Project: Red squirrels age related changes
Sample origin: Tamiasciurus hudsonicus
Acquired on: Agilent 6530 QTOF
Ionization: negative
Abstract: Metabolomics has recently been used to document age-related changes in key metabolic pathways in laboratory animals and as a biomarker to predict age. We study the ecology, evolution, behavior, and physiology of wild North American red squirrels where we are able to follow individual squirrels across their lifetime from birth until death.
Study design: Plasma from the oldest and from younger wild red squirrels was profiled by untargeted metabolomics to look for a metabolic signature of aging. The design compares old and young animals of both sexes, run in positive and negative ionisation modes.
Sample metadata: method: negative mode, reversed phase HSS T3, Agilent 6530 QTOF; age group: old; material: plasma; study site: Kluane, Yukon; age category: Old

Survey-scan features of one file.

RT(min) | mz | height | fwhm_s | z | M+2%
13.59 | 395.163 | 2.7e4 | 5 | 1 | 35
13.59 | 405.192 | 1.6e4 | 5 | 1 | 5
13.65 | 513.271 | 8.7e4 | 6 | 1 | 8
13.65 | 173.118 | 1.3e4 | 5 | 1 | -
13.68 | 199.134 | 1.2e4 | 5 | 1 | 3
13.69 | 359.171 | 2.9e4 | 5 | 1 | 4
13.72 | 511.255 | 4.6e4 | 5 | 1 | -
13.74 | 185.118 | 3.2e4 | 5 | 1 | -
13.80 | 387.202 | 2.0e4 | 6 | 1 | -
13.86 | 493.245 | 4.5e4 | 5 | 1 | 20
13.90 | 385.187 | 2.4e4 | 5 | 1 | -
13.98 | 509.240 | 2.2e4 | 5 | 1 | -
14.00 | 513.272 | 1.3e5 | 5 | 1 | 6
14.03 | 407.208 | 2.3e5 | 5 | 1 | 6
14.03 | 397.179 | 1.4e5 | 5 | 1 | 33
14.05 | 689.302 | 8.4e4 | 8 | 1 | 9
14.05 | 225.112 | 1.7e4 | 4 | 1 | -
14.09 | 709.269 | 2.0e4 | 9 | 1 | -
14.09 | 667.333 | 1.4e4 | 10 | 1 | -
14.10 | 687.288 | 1.8e5 | 8 | 1 | -
14.11 | 493.245 | 3.0e5 | 5 | 1 | 5
14.11 | 561.232 | 1.3e4 | 5 | 1 | 13
14.11 | 987.496 | 1.2e4 | 4 | 1 | 21
14.15 | 157.087 | 4.0e5 | 5 | 1 | 1
14.15 | 225.075 | 1.8e4 | 6 | 1 | -
14.20 | 491.229 | 2.4e4 | 5 | 1 | -
14.20 | 523.220 | 2.1e4 | 6 | 1 | -
14.28 | 183.102 | 1.7e4 | 6 | 1 | -
14.29 | 359.171 | 1.1e5 | 6 | 1 | 4
14.34 | 343.140 | 2.7e4 | 6 | - | -
14.36 | 689.304 | 1.9e5 | 7 | 1 | 9
14.36 | 711.285 | 2.3e4 | 7 | 1 | 12
14.36 | 344.147 | 1.6e4 | 6 | 2 | -
14.49 | 515.287 | 6.1e4 | 5 | 1 | 6
14.50 | 514.284 | 1.9e4 | 8 | - | -
14.55 | 507.224 | 2.7e4 | 6 | 1 | -
14.56 | 505.208 | 1.5e4 | 6 | 1 | -
14.61 | 527.250 | 4.3e4 | 5 | 1 | 8
14.64 | 493.244 | 1.5e4 | 7 | 1 | 13
14.77 | 527.250 | 2.1e4 | 9 | 1 | -
14.80 | 221.082 | 3.3e4 | 5 | 1 | 2
14.84 | 511.255 | 6.2e4 | 7 | 1 | -
14.85 | 525.239 | 2.7e4 | 6 | 1 | -
14.87 | 491.229 | 2.5e4 | 5 | 1 | -
14.88 | 653.354 | 1.2e4 | 5 | 1 | 10
15.01 | 387.202 | 1.5e4 | 5 | 1 | 6
15.02 | 511.256 | 1.1e5 | 6 | 1 | -
15.06 | 183.102 | 2.3e4 | 9 | 1 | -
15.09 | 525.246 | 1.8e4 | 5 | 1 | -
15.13 | 513.271 | 1.0e5 | 5 | 1 | 6
15.18 | 493.244 | 1.5e4 | 5 | 1 | 13
15.20 | 509.240 | 5.3e4 | 13 | 1 | -
15.21 | 297.132 | 1.9e4 | 6 | 1 | 4
15.21 | 229.145 | 2.3e5 | 5 | 1 | 2
15.32 | 523.223 | 1.6e4 | 9 | 1 | -
15.47 | 689.303 | 2.1e4 | 9 | 1 | 12
15.60 | 513.271 | 8.5e4 | 10 | 1 | 7
15.61 | 185.118 | 2.1e4 | 5 | 1 | -
15.71 | 511.256 | 1.3e5 | 10 | 1 | -
15.89 | 513.271 | 8.2e4 | 7 | 1 | 6
15.92 | 509.241 | 2.8e4 | 6 | 1 | -
15.99 | 242.176 | 1.5e4 | 5 | 1 | -
16.00 | 495.261 | 7.6e4 | 5 | 1 | -
16.02 | 511.255 | 2.8e4 | 5 | - | -
16.05 | 185.118 | 2.9e5 | 5 | 1 | 1
16.05 | 253.107 | 1.4e4 | 5 | 1 | -
16.06 | 497.276 | 4.3e4 | 5 | 1 | 8
16.06 | 329.161 | 1.9e4 | 5 | 1 | -
16.18 | 511.256 | 2.0e5 | 5 | 1 | -
16.18 | 533.237 | 1.6e4 | 5 | 1 | -
16.20 | 497.277 | 1.3e5 | 5 | 1 | 6
16.20 | 529.302 | 2.0e4 | 5 | 1 | 8
16.21 | 427.197 | 1.4e4 | 7 | 1 | -
16.25 | 669.278 | 1.5e4 | 8 | 1 | -
16.29 | 401.218 | 1.2e4 | 6 | 1 | 5
16.35 | 491.302 | 2.3e4 | 5 | 1 | -
16.37 | 689.303 | 1.5e4 | 10 | 1 | 13
16.41 | 509.244 | 1.9e4 | 7 | 1 | -
16.47 | 431.193 | 2.7e4 | 5 | 1 | 5
16.67 | 415.198 | 1.6e4 | 5 | 1 | 7
16.68 | 511.256 | 1.1e5 | 5 | 1 | 10
16.70 | 299.186 | 4.1e4 | 5 | 1 | -
16.89 | 493.245 | 1.5e4 | 5 | 1 | -
16.92 | 509.251 | 2.0e4 | 5 | 1 | -
17.00 | 343.177 | 3.1e5 | 5 | 1 | 3
17.00 | 411.165 | 1.9e4 | 6 | 1 | -
17.00 | 687.360 | 1.6e4 | 4 | 1 | 12
17.23 | 301.202 | 1.0e5 | 4 | 1 | 3
17.28 | 119.036 | 2.1e4 | 2 | 1 | -
17.49 | 187.134 | 6.8e4 | 5 | 1 | 1
17.50 | 523.255 | 1.5e4 | 5 | 1 | -
17.53 | 194.082 | 4.9e4 | 6 | 1 | -
17.57 | 293.176 | 3.4e4 | 4 | 1 | 4
17.62 | 287.223 | 2.4e4 | 5 | 1 | 3
17.69 | 511.258 | 1.6e4 | 6 | 1 | -
17.72 | 229.144 | 3.7e4 | 5 | 1 | 2
17.73 | 495.261 | 1.9e4 | 5 | 1 | 11
17.84 | 525.272 | 1.4e5 | 5 | 1 | 7
17.86 | 491.302 | 2.0e4 | 5 | 1 | -
17.87 | 653.354 | 1.3e4 | 5 | 1 | 16
17.91 | 495.260 | 1.6e4 | 5 | 1 | -
18.02 | 551.323 | 2.0e4 | 5 | 1 | 8
18.03 | 527.287 | 7.0e4 | 7 | 1 | 7
18.39 | 671.292 | 1.5e4 | 13 | 1 | -
18.46 | 690.317 | 2.5e4 | 40 | 1 | -
18.49 | 477.250 | 1.6e4 | 5 | 1 | -
18.58 | 459.203 | 1.6e4 | 5 | 1 | 7
18.58 | 255.160 | 1.2e4 | 5 | 1 | -
18.60 | 514.286 | 3.7e5 | 9 | 1 | 9
18.61 | 582.272 | 1.6e4 | 10 | 1 | 13
18.66 | 651.339 | 1.2e4 | 5 | 1 | 12
18.76 | 333.192 | 1.7e4 | 5 | 1 | -
18.78 | 673.308 | 4.1e4 | 10 | 1 | 10
18.82 | 497.276 | 2.0e4 | 5 | 1 | 11
18.92 | 112.986 | 1.7e4 | 138 | - | -
18.99 | 255.160 | 5.8e4 | 6 | 1 | -
18.99 | 211.170 | 3.0e4 | 6 | 1 | -
19.01 | 329.233 | 3.0e4 | 4 | 1 | -
19.07 | 541.339 | 3.0e4 | 5 | 1 | 8
19.09 | 413.218 | 3.1e4 | 5 | 1 | 5
19.11 | 371.208 | 2.4e4 | 5 | 1 | 6
19.29 | 371.208 | 1.7e4 | 5 | 1 | 6
19.33 | 527.287 | 1.3e4 | 5 | 1 | 9
19.46 | 551.322 | 1.4e4 | 5 | 1 | 8
19.47 | 387.182 | 5.7e4 | 6 | 1 | 5
19.54 | 257.176 | 1.2e4 | 4 | 1 | -
19.56 | 556.326 | 1.2e4 | 4 | 1 | 7
19.68 | 411.202 | 1.5e4 | 5 | 1 | -
19.68 | 525.344 | 1.2e5 | 4 | 1 | 6
19.68 | 515.315 | 3.3e4 | 4 | 1 | 35
19.78 | 347.208 | 4.3e4 | 5 | 1 | 4
19.81 | 411.202 | 2.1e4 | 5 | 1 | 6
19.86 | 237.150 | 2.2e4 | 3 | 1 | -
19.92 | 281.176 | 1.8e4 | 5 | 1 | -
19.96 | 255.160 | 1.4e4 | 5 | 1 | -
20.01 | 347.208 | 1.7e4 | 5 | 1 | 6
20.02 | 515.316 | 1.5e5 | 5 | 1 | 36
20.03 | 525.345 | 7.5e5 | 5 | 1 | 7
20.03 | 995.661 | 5.3e4 | 4 | 1 | 49
20.04 | 130.944 | 1.4e4 | 51 | 1 | -
20.07 | 495.260 | 3.1e4 | 5 | 1 | 7
20.23 | 498.290 | 9.1e4 | 10 | 1 | 9
20.34 | 611.380 | 2.5e4 | 6 | 1 | 8
20.41 | 771.453 | 1.9e4 | 3 | 1 | 11
20.42 | 385.224 | 2.3e5 | 5 | 1 | 4
20.42 | 453.212 | 1.2e4 | 5 | 1 | -
20.51 | 475.306 | 1.6e4 | 5 | 1 | 9
20.53 | 397.224 | 1.5e5 | 5 | 1 | 4
20.88 | 389.218 | 1.9e4 | 7 | 1 | -
21.08 | 361.223 | 1.9e4 | 3 | 1 | 5
21.08 | 376.226 | 1.7e4 | 4 | - | -
21.44 | 509.277 | 1.8e4 | 4 | 1 | -
21.45 | 271.228 | 1.3e4 | 4 | 1 | -
21.52 | 511.292 | 1.9e4 | 4 | 1 | -
21.52 | 423.275 | 1.5e4 | 7 | 1 | -
21.56 | 376.201 | 4.3e4 | 7 | 2 | -
21.57 | 753.408 | 5.3e4 | 7 | 1 | 11
21.59 | 295.228 | 2.5e4 | 4 | 1 | -
21.62 | 511.292 | 3.2e4 | 3 | - | -
21.64 | 512.299 | 4.3e4 | 4 | 1 | 6
21.71 | 562.317 | 2.3e5 | 4 | 1 | 6
21.71 | 311.223 | 7.5e4 | 4 | 1 | -
21.71 | 552.287 | 2.9e4 | 4 | 1 | 38
21.71 | 630.303 | 1.4e4 | 4 | 1 | 9
21.75 | 474.263 | 2.0e4 | 3 | - | -
21.77 | 116.928 | 1.5e4 | 46 | - | -
21.79 | 295.228 | 1.3e4 | 4 | 1 | -
21.80 | 391.285 | 2.4e4 | 4 | 1 | -
21.82 | 378.242 | 1.1e5 | 4 | 1 | -
21.82 | 555.426 | 1.9e4 | 3 | 1 | -
21.83 | 319.228 | 2.7e4 | 3 | 1 | 5
21.84 | 557.443 | 7.5e4 | 3 | 1 | 7
21.84 | 337.238 | 3.5e4 | 3 | 1 | 5
21.84 | 199.170 | 9.2e4 | 3 | 1 | 1
21.84 | 297.241 | 5.7e4 | 4 | 1 | 3
21.84 | 267.158 | 2.0e4 | 4 | 1 | -
21.84 | 895.559 | 1.2e4 | 3 | 1 | 14
21.85 | 716.488 | 2.0e4 | 3 | 1 | 13
21.87 | 562.316 | 1.0e6 | 4 | 1 | 6
21.87 | 552.287 | 9.5e4 | 5 | 1 | 36
21.88 | 630.303 | 3.1e4 | 5 | 1 | 9
21.89 | 429.301 | 2.9e4 | 3 | 1 | -
21.89 | 991.579 | 1.8e4 | 3 | 1 | 18
21.90 | 474.263 | 1.1e5 | 3 | 1 | 5
21.93 | 538.316 | 5.6e4 | 5 | 1 | 7
21.94 | 349.239 | 1.9e5 | 3 | 1 | 4
21.94 | 371.222 | 1.2e4 | 4 | 1 | 8
21.95 | 431.285 | 1.5e4 | 4 | 1 | -
21.96 | 433.296 | 2.0e4 | 4 | 1 | -
21.96 | 475.304 | 1.5e4 | 3 | 1 | 12
22.00 | 554.302 | 9.3e4 | 4 | 1 | 35
22.00 | 632.319 | 3.2e4 | 4 | 1 | 8
22.01 | 564.332 | 8.9e5 | 4 | 1 | 6
22.03 | 995.611 | 1.3e4 | 3 | 1 | 16
22.04 | 588.332 | 2.6e5 | 4 | 1 | 7
22.04 | 476.279 | 1.5e5 | 3 | 1 | 4
22.04 | 526.316 | 7.2e4 | 4 | 1 | 8
22.04 | 337.239 | 1.8e4 | 3 | 1 | -
22.04 | 578.303 | 2.9e4 | 4 | 1 | 37
22.04 | 612.330 | 2.2e4 | 4 | 1 | 8
